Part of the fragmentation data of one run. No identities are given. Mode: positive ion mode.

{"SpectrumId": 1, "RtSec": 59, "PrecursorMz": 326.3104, "ms2": [[89.0876,59],[123.1178,104],[131.1079,64],[153.1659,92],[159.1394,52],[201.1855,76],[214.0425,59],[249.2567,78],[267.2696,163],[268.2651,90],[285.2771,999],[286.2844,161],[303.2935,137],[304.2906,109]]}

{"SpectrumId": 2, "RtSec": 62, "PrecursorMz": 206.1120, "ms2": [[115.0521,113],[117.0597,154],[118.0629,58],[129.0536,60],[131.0683,108],[137.9843,55],[143.0704,83],[144.0468,55],[146.0600,260],[147.0628,193],[163.9404,78],[186.9590,74],[188.0709,999],[189.0736,166]]}

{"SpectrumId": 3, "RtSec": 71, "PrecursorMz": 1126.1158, "ms2": [[144.0882,98],[146.0588,122],[147.0690,87],[188.0703,999],[189.0792,83],[203.0583,83],[205.0961,759],[206.1005,142],[223.0890,83],[541.1838,98],[605.4435,90],[852.3263,94],[921.9993,303],[922.9762,106]]}

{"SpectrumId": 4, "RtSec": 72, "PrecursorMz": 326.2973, "ms2": [[95.0820,75],[117.0937,91],[123.1184,104],[125.0968,75],[131.1033,75],[159.1381,71],[165.1694,81],[185.1635,81],[267.2672,250],[285.2788,999],[286.2808,289],[287.2778,88],[303.2894,237],[324.3441,75]]}

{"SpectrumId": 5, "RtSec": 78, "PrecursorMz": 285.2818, "ms2": [[97.1041,113],[103.0759,215],[117.0927,167],[125.1325,156],[131.1033,118],[159.1395,100],[187.1663,102],[191.1769,127],[229.2102,127],[243.2316,148],[247.2353,97],[265.2574,108],[283.1503,127],[285.2792,999]]}

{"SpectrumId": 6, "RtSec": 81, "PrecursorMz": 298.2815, "ms2": [[89.0612,87],[125.1379,139],[131.0896,78],[219.2030,96],[237.2259,96],[239.2362,189],[256.2617,75],[256.8987,70],[257.2460,999],[258.2480,186],[259.2462,93],[275.2556,296],[276.2595,105],[277.2715,73]]}

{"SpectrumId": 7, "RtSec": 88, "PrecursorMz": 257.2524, "ms2": [[93.0661,394],[95.0831,636],[101.0590,530],[103.0751,651],[117.0927,575],[125.0956,621],[135.1140,651],[136.1222,363],[143.1068,590],[149.1284,636],[187.1698,999],[201.1824,757],[206.1753,409],[213.9464,378]]}

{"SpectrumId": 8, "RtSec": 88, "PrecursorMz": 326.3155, "ms2": [[95.0874,97],[125.1290,89],[137.1341,97],[151.1486,85],[167.1725,93],[183.0916,89],[215.2033,128],[249.2607,166],[267.2686,197],[285.2800,999],[286.2814,197],[292.1712,112],[303.2887,225],[304.1934,93]]}

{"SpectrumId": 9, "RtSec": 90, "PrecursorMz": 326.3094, "ms2": [[109.1006,68],[111.0847,82],[127.1588,68],[149.1304,128],[201.1856,65],[211.0078,68],[249.2601,159],[265.2508,88],[285.2774,999],[286.2782,167],[287.2846,105],[303.2894,247],[310.0749,74],[317.2989,97]]}

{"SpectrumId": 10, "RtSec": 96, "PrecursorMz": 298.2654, "ms2": [[95.0882,88],[101.0612,81],[103.0777,81],[111.1205,92],[141.1574,95],[153.0527,88],[159.1356,88],[191.1715,84],[239.2352,198],[240.2386,84],[257.2471,999],[258.2501,121],[275.2596,287],[285.1656,88]]}

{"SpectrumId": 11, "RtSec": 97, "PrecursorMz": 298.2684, "ms2": [[95.0870,88],[97.0650,100],[101.0600,88],[105.0805,111],[121.1075,84],[136.0619,84],[167.1503,84],[201.1857,88],[239.2358,310],[257.2484,999],[258.2497,475],[275.2584,241],[276.2628,153],[289.2714,149]]}

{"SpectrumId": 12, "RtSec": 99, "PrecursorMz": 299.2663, "ms2": [[101.0555,63],[103.0766,164],[109.0999,129],[155.1826,72],[179.1876,66],[191.1769,69],[229.1548,72],[239.2381,80],[257.2475,999],[258.2509,344],[259.2495,83],[269.1635,63],[275.2547,166],[277.2639,63]]}

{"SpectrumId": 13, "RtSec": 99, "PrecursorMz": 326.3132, "ms2": [[109.0999,85],[123.1222,104],[149.1353,93],[159.1414,156],[173.1476,100],[179.1797,141],[181.1517,89],[229.1098,100],[265.2581,123],[267.2675,219],[285.2767,999],[286.2800,457],[303.2908,204],[317.3009,152]]}

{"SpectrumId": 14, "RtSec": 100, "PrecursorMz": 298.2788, "ms2": [[109.1027,79],[153.1265,61],[167.1453,94],[177.0914,58],[199.1563,58],[205.0863,61],[216.1974,58],[239.2359,213],[255.2265,61],[257.2459,999],[258.2517,233],[275.2590,340],[276.2579,68],[289.2222,66]]}

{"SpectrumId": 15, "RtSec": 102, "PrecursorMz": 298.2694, "ms2": [[95.0841,35],[103.0760,55],[124.9978,39],[127.1465,34],[133.0867,36],[135.0942,36],[173.1539,43],[221.2192,35],[239.2366,184],[257.2468,999],[258.2484,134],[275.2579,284],[276.2632,71],[289.2740,44]]}

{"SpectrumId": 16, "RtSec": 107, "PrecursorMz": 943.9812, "ms2": [[158.0814,999],[406.0547,799],[500.1581,759],[682.1890,799],[746.7514,799],[785.3501,919]]}

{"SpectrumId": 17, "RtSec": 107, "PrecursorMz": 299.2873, "ms2": [[95.0847,114],[109.1006,90],[137.1331,123],[139.1116,69],[171.1104,69],[173.1554,99],[197.1971,78],[219.2070,66],[239.2370,226],[257.2479,999],[258.2536,343],[259.2561,69],[267.7531,66],[275.2581,175]]}

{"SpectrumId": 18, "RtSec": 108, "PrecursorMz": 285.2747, "ms2": [[97.1015,64],[103.0725,57],[121.1009,82],[126.1407,57],[163.1483,57],[170.0639,57],[213.9231,49],[241.0304,51],[243.2265,93],[253.7694,49],[257.8811,53],[265.2516,97],[283.1412,86],[285.2782,999]]}

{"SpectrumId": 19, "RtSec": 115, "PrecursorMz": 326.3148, "ms2": [[109.1010,116],[136.0039,93],[172.1758,112],[177.0623,93],[211.1349,96],[229.2182,93],[265.2530,135],[267.2678,193],[268.2737,116],[285.2778,999],[286.2815,363],[303.2874,220],[304.2835,166],[307.1341,96]]}

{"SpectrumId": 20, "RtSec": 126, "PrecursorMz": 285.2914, "ms2": [[153.1257,492],[182.1190,333],[217.0692,348],[225.2191,463],[227.1967,362],[231.2180,348],[243.2305,420],[253.1489,333],[261.2330,391],[266.0704,348],[266.2534,333],[267.1577,623],[283.1128,434],[283.1505,999]]}

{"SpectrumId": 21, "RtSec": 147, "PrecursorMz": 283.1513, "ms2": [[103.0757,234],[117.0907,133],[135.1174,140],[163.1493,164],[181.1614,147],[183.1023,126],[213.1775,101],[215.1986,129],[235.1373,94],[243.2343,196],[265.1393,105],[265.2508,136],[281.1378,161],[283.1521,999]]}

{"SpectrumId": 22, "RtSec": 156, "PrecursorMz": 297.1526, "ms2": [[95.0870,83],[109.1027,104],[131.0555,86],[153.1265,93],[187.1737,90],[193.1420,93],[239.2424,144],[252.0369,86],[257.2460,999],[258.0760,86],[258.2477,151],[274.9252,104],[275.2556,241],[276.2553,119]]}

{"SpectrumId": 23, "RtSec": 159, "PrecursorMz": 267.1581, "ms2": [[95.0863,59],[111.1179,78],[143.0914,59],[145.0673,59],[166.0858,82],[193.0203,66],[207.0971,71],[209.0762,66],[209.1156,63],[219.0980,61],[249.1139,409],[250.1145,143],[265.1388,172],[267.1556,999]]}

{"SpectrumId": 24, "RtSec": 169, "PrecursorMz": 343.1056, "ms2": [[130.0650,79],[140.0507,76],[155.0700,98],[163.0750,160],[181.0490,999],[182.0539,111],[183.0996,66],[194.0105,64],[199.0589,101],[243.0006,69],[293.1831,66],[325.0914,241],[341.1609,66],[341.1956,121]]}

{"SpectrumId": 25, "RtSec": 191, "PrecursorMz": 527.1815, "ms2": [[120.0857,82],[127.0399,95],[141.0439,82],[153.0530,184],[181.0489,999],[182.0540,109],[185.0815,300],[199.0586,123],[200.0697,92],[221.1126,89],[240.9778,99],[325.0893,232],[343.1005,170],[498.5139,99]]}

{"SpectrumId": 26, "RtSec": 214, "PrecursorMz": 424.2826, "ms2": [[93.0488,64],[110.0715,125],[151.0375,106],[189.1262,67],[211.1337,75],[252.0873,61],[257.2477,89],[265.1374,64],[280.0984,72],[301.1772,67],[353.1875,67],[422.2274,78],[422.2672,106],[424.2770,999]]}

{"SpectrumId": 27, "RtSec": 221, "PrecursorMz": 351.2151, "ms2": [[106.0876,60],[107.0852,72],[109.0071,69],[127.1116,63],[132.0954,63],[144.0944,78],[195.1031,69],[203.1461,63],[297.1777,63],[303.1677,63],[311.8452,72],[329.1957,63],[349.1954,212],[351.2136,999]]}

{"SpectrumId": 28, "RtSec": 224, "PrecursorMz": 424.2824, "ms2": [[93.0431,55],[110.0695,98],[125.0578,60],[151.1254,55],[179.1211,63],[183.0997,100],[192.0465,58],[192.1017,55],[201.0489,63],[205.0434,55],[289.1747,60],[322.1849,68],[331.2189,58],[424.2796,999]]}

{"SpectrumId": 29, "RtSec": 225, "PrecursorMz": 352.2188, "ms2": [[110.0704,403],[157.1055,368],[159.0954,421],[163.0442,421],[178.0875,403],[207.1298,386],[211.1117,438],[267.1743,368],[289.1713,386],[291.1423,386],[324.0719,386],[333.2096,456],[350.2044,561],[352.2165,999]]}

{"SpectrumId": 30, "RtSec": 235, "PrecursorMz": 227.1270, "ms2": [[92.0599,86],[93.0698,69],[100.0412,73],[109.0673,90],[145.9243,86],[146.0964,76],[149.0647,73],[150.0640,76],[153.0968,80],[181.9520,107],[187.8922,76],[192.1897,145],[195.1085,76],[227.1251,999]]}

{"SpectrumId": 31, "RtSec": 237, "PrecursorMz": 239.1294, "ms2": [[105.0328,307],[106.0377,65],[107.0400,16],[110.0662,17],[117.0990,18],[163.0748,999],[164.0777,122],[178.0795,19],[181.1196,18],[192.0768,16],[212.1269,19],[219.2113,16],[220.0998,18],[220.1352,16]]}

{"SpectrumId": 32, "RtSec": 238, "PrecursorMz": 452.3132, "ms2": [[110.0714,215],[156.0854,62],[209.0571,73],[226.1102,65],[261.1095,67],[293.0757,62],[294.1420,73],[340.2275,65],[341.2000,65],[393.0675,62],[414.2758,67],[419.0206,62],[450.2998,67],[452.3105,999]]}

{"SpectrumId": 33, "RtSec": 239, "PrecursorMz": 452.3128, "ms2": [[110.0732,250],[205.1117,105],[225.0501,123],[225.1068,101],[309.1615,149],[317.2187,110],[335.1891,197],[413.2897,105],[419.3217,118],[433.2027,416],[434.2097,162],[449.2456,140],[450.2840,118],[452.3127,999]]}

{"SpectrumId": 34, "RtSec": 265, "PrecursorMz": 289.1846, "ms2": [[91.0516,58],[109.1016,129],[111.0810,77],[121.1008,125],[147.1182,105],[189.1644,344],[191.1803,58],[207.1746,68],[226.2146,332],[227.2241,81],[253.1600,129],[271.1736,999],[272.1753,161],[287.2740,195]]}

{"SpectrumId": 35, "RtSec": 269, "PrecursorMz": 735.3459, "ms2": [[143.0852,182],[203.0497,110],[265.1470,106],[301.0514,123],[365.1017,127],[372.2123,110],[435.1118,135],[457.2753,190],[458.2953,123],[473.0653,114],[594.0208,114],[687.4174,110],[690.3378,224],[735.3393,999]]}

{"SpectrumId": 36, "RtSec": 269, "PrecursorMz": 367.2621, "ms2": [[121.0943,345],[151.0936,345],[164.0612,482],[183.1776,362],[202.1017,448],[221.1510,345],[243.0997,362],[273.2233,379],[301.1425,379],[312.9415,362],[321.0403,413],[329.2606,362],[365.1343,999],[365.2336,465]]}

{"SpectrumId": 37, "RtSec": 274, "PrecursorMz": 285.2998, "ms2": [[105.0683,58],[160.0422,64],[177.1442,55],[179.0732,64],[202.1046,58],[207.2128,69],[217.0810,67],[227.2027,64],[240.2329,999],[241.2395,211],[251.2073,58],[252.9213,69],[266.2424,61],[283.2683,58]]}

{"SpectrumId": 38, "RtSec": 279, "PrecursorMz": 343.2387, "ms2": [[123.0824,93],[136.1151,86],[163.0739,173],[167.0710,76],[169.9161,86],[180.0829,83],[187.1103,90],[218.0428,80],[226.2164,123],[240.2313,999],[241.2345,186],[269.2320,96],[326.2143,239],[341.2677,126]]}

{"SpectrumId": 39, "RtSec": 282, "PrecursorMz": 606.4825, "ms2": [[109.0652,73],[126.0915,76],[215.0206,76],[253.3038,79],[260.2359,106],[279.2569,79],[280.2619,306],[291.2003,112],[298.2683,200],[299.2764,148],[313.1803,88],[316.2833,999],[317.2871,227],[603.3459,76]]}

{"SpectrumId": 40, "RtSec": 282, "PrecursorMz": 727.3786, "ms2": [[145.0529,80],[162.0782,83],[203.1006,97],[256.2233,86],[261.0674,83],[280.2604,114],[293.1734,83],[316.2834,214],[405.0853,80],[409.1581,999],[410.1624,449],[411.1635,187],[665.4160,93],[680.4893,100]]}

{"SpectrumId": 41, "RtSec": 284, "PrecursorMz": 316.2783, "ms2": [[149.0596,32],[197.1899,85],[214.2208,29],[235.2469,27],[248.2333,34],[250.2528,159],[251.2611,48],[263.2339,43],[268.2625,55],[278.2530,37],[280.2635,999],[281.2663,230],[282.2671,31],[298.2714,111]]}

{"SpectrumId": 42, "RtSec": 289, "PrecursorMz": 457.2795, "ms2": [[113.0966,75],[146.0652,65],[159.0827,72],[183.0888,68],[190.1062,68],[192.0713,81],[222.8009,81],[235.0916,78],[241.1414,112],[414.2643,68],[439.2385,72],[454.1706,78],[455.3323,68],[457.2793,999]]}

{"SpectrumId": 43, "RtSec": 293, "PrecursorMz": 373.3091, "ms2": [[116.0647,57],[135.0803,72],[143.1056,51],[170.1909,51],[179.1157,48],[226.2158,999],[227.2204,207],[228.2257,51],[229.1216,53],[240.2307,72],[245.1437,57],[285.1351,48],[371.2654,80],[373.3046,727]]}

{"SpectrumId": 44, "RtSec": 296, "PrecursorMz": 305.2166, "ms2": [[107.0831,65],[137.1330,68],[141.0912,68],[147.1226,68],[159.1229,68],[175.1625,68],[185.1337,62],[217.1923,74],[221.1865,62],[223.2077,103],[259.2024,80],[262.1480,65],[287.2029,999],[288.2070,287]]}

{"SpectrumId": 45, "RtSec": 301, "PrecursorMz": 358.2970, "ms2": [[106.0425,88],[115.0864,114],[116.0717,101],[163.0733,91],[170.9725,75],[189.0769,71],[207.0954,71],[210.0730,84],[215.2102,91],[288.2725,71],[297.2542,94],[299.2229,269],[317.8918,75],[358.2956,999]]}

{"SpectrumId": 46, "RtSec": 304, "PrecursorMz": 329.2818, "ms2": [[123.0847,60],[149.0595,86],[254.2474,999],[255.2526,120],[268.2735,72],[277.2228,101],[283.2716,67],[286.2802,74],[294.2806,96],[304.2809,108],[312.2497,257],[313.2539,94],[327.3011,62],[329.2812,358]]}

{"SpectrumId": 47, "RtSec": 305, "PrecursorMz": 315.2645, "ms2": [[95.0637,275],[115.0879,275],[117.0571,287],[124.0549,275],[149.0600,437],[193.1502,312],[228.1207,300],[252.2633,462],[270.2672,287],[277.2175,512],[282.2773,999],[300.2908,749],[313.1692,287],[315.2601,362]]}

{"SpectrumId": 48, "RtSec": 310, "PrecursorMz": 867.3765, "ms2": [[121.0659,30],[171.1103,30],[184.1098,32],[268.2637,155],[269.2667,41],[371.3261,94],[393.3076,36],[451.3184,58],[453.1682,999],[453.2681,39],[454.1720,308],[455.1677,153],[456.1706,67],[458.2601,50]]}

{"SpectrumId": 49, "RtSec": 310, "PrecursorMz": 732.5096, "ms2": [[191.1411,100],[212.1442,96],[243.1338,117],[268.2654,180],[270.2707,159],[276.1626,100],[311.1890,109],[316.3180,460],[318.2986,999],[319.3048,284],[320.3031,117],[321.2398,105],[393.3055,205],[437.1895,196]]}

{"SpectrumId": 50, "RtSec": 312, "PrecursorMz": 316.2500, "ms2": [[105.0327,424],[106.0487,999],[106.0849,512],[107.0872,250],[113.1326,287],[149.0574,312],[155.1405,287],[177.0966,262],[194.9809,262],[247.0869,275],[250.9395,262],[269.2685,437],[277.1183,300],[314.3247,350]]}

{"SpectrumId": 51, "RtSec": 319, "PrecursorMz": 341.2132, "ms2": [[95.0869,92],[140.0822,107],[163.0733,81],[191.0531,84],[209.1145,81],[213.1212,84],[215.0527,88],[230.0987,107],[245.1966,84],[278.2247,88],[307.1944,92],[319.2083,84],[325.2007,132],[341.2127,999]]}

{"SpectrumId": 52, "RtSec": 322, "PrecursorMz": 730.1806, "ms2": [[105.0304,133],[149.0592,283],[160.9930,147],[179.0037,94],[215.0227,94],[243.0716,84],[359.1718,98],[416.0613,716],[417.0685,311],[418.0751,143],[434.0748,999],[435.0767,311],[448.0807,101],[692.3882,84]]}

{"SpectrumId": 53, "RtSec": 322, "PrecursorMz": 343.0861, "ms2": [[95.0501,160],[105.0334,999],[149.0613,917],[150.0623,171],[150.9889,195],[163.0746,207],[212.9857,207],[220.9865,231],[265.0100,177],[267.0161,254],[278.2943,242],[341.0802,367],[341.1195,166],[343.0815,869]]}

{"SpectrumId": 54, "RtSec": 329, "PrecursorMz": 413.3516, "ms2": [[91.0535,54],[116.0524,54],[116.0696,59],[127.9917,57],[130.1004,87],[143.9845,57],[153.1361,64],[224.1353,52],[313.2896,57],[322.1382,57],[330.1918,57],[345.1922,52],[411.2382,71],[413.3473,999]]}

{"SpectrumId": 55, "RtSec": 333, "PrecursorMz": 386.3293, "ms2": [[105.0744,55],[113.0585,55],[124.1168,60],[127.1430,55],[151.0789,60],[289.1678,65],[298.1174,65],[305.1098,105],[327.2541,115],[328.2611,105],[329.3183,55],[341.1332,163],[356.1340,58],[386.3243,999]]}

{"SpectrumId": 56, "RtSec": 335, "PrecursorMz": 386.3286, "ms2": [[103.0381,56],[133.9917,69],[151.0740,59],[161.0446,56],[168.9894,64],[181.0954,64],[220.1409,59],[252.2133,62],[265.1273,56],[270.1133,56],[323.1082,92],[327.2524,92],[328.2656,77],[386.3248,999]]}

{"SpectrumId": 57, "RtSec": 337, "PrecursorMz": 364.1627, "ms2": [[107.0790,126],[129.0714,145],[191.1092,145],[192.1098,207],[193.1142,163],[199.0747,126],[229.1216,151],[267.2001,145],[305.1197,126],[327.3836,157],[349.2712,138],[362.1964,138],[362.2436,201],[364.1591,999]]}

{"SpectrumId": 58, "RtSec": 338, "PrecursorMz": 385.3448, "ms2": [[129.1030,56],[147.1090,65],[165.0890,41],[221.2012,41],[241.1568,35],[293.1402,35],[322.3076,255],[323.3122,104],[327.2556,56],[339.3380,43],[349.2564,37],[369.2132,47],[383.3643,57],[385.3412,999]]}

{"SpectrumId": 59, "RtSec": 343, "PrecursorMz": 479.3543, "ms2": [[112.9888,57],[128.0615,57],[156.0780,51],[184.0628,47],[271.1208,51],[285.1611,76],[296.2934,999],[297.2978,256],[297.3319,53],[323.1991,49],[427.3065,61],[477.2518,74],[477.3228,57],[479.3489,804]]}

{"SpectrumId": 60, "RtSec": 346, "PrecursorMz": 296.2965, "ms2": [[121.1008,64],[153.1312,82],[163.1474,97],[189.0920,73],[213.1124,62],[217.1930,91],[219.2067,93],[237.2198,141],[239.2366,62],[255.1290,91],[257.2463,232],[275.2526,82],[294.2073,115],[296.2939,999]]}

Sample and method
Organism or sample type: Homo sapiens
Instrument: maXis
Run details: material: skin swab
Dataset: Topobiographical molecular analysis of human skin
